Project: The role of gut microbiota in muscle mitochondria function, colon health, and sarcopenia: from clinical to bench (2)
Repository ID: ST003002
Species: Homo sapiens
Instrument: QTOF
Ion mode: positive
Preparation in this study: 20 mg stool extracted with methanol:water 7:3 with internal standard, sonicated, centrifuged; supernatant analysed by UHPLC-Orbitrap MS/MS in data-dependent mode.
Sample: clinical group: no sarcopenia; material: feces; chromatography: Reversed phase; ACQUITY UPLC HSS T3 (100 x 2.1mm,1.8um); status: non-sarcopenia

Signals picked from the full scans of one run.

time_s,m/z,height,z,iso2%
270,76.076,3.4e2,-,-
270,434.196,2.7e2,-,-
271,130.159,3.9e2,-,-
271,210.113,3.6e2,-,-
272,339.178,4.1e2,-,-
272,355.171,3.4e2,-,-
272,395.197,2.6e2,-,-
272,293.136,5.3e2,-,-
272,277.141,4.6e2,-,-
272,123.081,3.4e2,-,-
272,159.991,3.3e2,-,-
273,672.290,4.6e2,-,-
273,197.118,4.2e2,-,-
273,127.075,4.0e2,-,-
273,167.106,3.7e2,-,-
273,177.948,3.0e2,-,-
273,251.126,8.9e2,-,-
273,211.133,7.3e2,-,-
273,209.117,3.3e2,-,-
273,269.174,2.9e2,-,-
274,351.191,6.7e2,-,-
274,308.186,4.2e2,-,-
274,193.122,3.3e2,-,-
274,100.077,3.2e2,-,-
274,69.995,2.8e2,-,-
275,265.105,2.8e2,-,-
275,290.195,2.5e2,-,-
276,297.168,3.9e2,-,-
276,85.065,3.2e2,-,-
276,181.024,6.1e2,-,-
276,332.206,4.0e2,-,-
276,311.146,3.4e2,-,-
277,341.147,9.1e2,-,-
277,224.185,8.1e2,-,-
277,197.153,4.1e2,-,-
277,468.306,6.9e2,-,-
277,303.170,6.9e2,-,-
277,245.115,6.8e2,-,-
277,133.086,5.6e2,-,-
278,99.044,5.0e2,-,-
278,355.173,3.5e2,-,-
279,85.029,4.2e2,-,-
279,323.184,4.2e2,-,-
279,446.309,4.9e2,-,-
279,255.159,4.7e2,-,-
279,301.119,4.0e2,-,-
279,307.151,3.7e2,-,-
279,367.209,3.5e2,-,-
279,80.948,2.5e2,-,-
280,113.060,4.6e2,-,-
280,199.133,4.5e2,-,-
280,291.157,8.3e2,-,-
280,317.174,4.9e2,-,-
280,265.141,4.0e2,-,-
280,365.193,3.3e2,-,-
280,291.195,2.4e2,-,-
281,269.174,7.0e2,-,-
281,225.148,5.0e2,-,-
281,309.167,4.4e2,-,-
281,253.179,3.4e2,-,-
281,69.995,3.1e2,-,-
281,237.110,4.2e2,-,-
281,325.200,3.5e2,-,-
281,175.028,3.4e2,-,-
281,240.987,2.7e2,-,-
282,127.015,6.6e2,-,-
282,198.149,4.4e2,-,-
284,629.264,5.3e2,-,-
285,341.147,9.2e2,-,-
286,595.345,7.2e2,-,-
286,343.164,3.9e2,-,-
287,444.295,6.2e2,-,-
288,95.049,2.7e2,-,-
288,358.259,4.8e2,-,-
288,229.043,3.5e2,-,-
289,237.110,3.1e2,-,-
291,210.021,6.1e2,-,-
291,332.206,3.3e2,-,-
291,69.995,3.2e2,-,-
292,337.161,3.5e2,-,-
292,253.179,3.5e2,-,-
292,197.153,3.2e2,-,-
292,79.055,2.8e2,-,-
292,85.065,2.7e2,-,-
292,595.200,6.5e2,-,-
292,322.105,4.9e2,-,-
292,255.159,4.5e2,-,-
292,617.182,3.4e2,-,-
293,313.220,2.4e2,-,-
293,332.243,4.6e2,-,-
294,239.126,3.6e2,-,-
294,113.060,4.7e2,-,-
294,261.101,3.9e2,-,-
295,99.980,4.7e2,-,-
295,345.095,4.0e2,-,-
295,98.962,3.0e2,-,-
296,355.164,9.3e2,-,-
296,213.149,6.2e2,-,-
296,175.028,2.7e2,-,-
296,209.105,9.7e2,-,-
